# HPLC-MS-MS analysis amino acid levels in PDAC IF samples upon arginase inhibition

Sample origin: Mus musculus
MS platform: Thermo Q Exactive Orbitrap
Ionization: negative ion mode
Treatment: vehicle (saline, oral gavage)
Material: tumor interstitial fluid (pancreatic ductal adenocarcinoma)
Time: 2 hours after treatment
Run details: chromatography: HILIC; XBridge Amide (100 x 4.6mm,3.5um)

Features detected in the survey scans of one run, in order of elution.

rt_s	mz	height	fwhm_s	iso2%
799	136.1014	1.9e4	55	-
800	122.0248	5.7e4	12	-
800	360.7149	2.2e4	27	-
800	141.0363	1.6e4	44	-
802	228.9934	5.2e4	127	-
802	114.9363	4.1e4	14	-
802	121.0129	2.6e4	99	-
802	140.9862	2.2e4	9	-
802	88.9886	1.6e4	74	-
803	62.9853	1.7e4	50	-
805	76.9702	2.2e4	55	-
805	366.8861	1.5e4	61	-
806	119.0171	7.3e5	58	-
806	130.0510	1.7e5	59	-
806	226.9965	1.5e5	131	-
806	312.8981	2.1e4	40	-
806	154.9952	2.0e4	52	-
806	141.0800	1.6e4	27	-
808	89.0472	1.0e5	14	-
808	89.0368	5.3e4	17	-
808	114.9363	4.4e4	11	-
808	60.0198	3.3e4	12	-
808	119.0308	3.2e4	40	-
808	135.9210	1.6e4	21	-
809	73.0296	4.0e5	52	-
809	89.0436	3.7e4	32	-
809	254.0154	2.2e4	64	-
811	103.0400	5.1e5	20	-
811	141.0117	5.0e4	72	-
812	89.0149	7.1e4	17	-
812	130.0599	2.1e4	24	-
812	140.9978	1.6e4	31	-
814	119.0307	3.1e4	46	-
814	140.9724	1.9e4	15	-
816	163.0401	1.6e4	11	-
817	141.0249	2.0e4	41	-
819	75.0089	4.1e5	24	-
819	88.9938	1.0e5	38	-
819	140.9556	2.1e4	56	-
820	101.0243	6.9e5	12	-
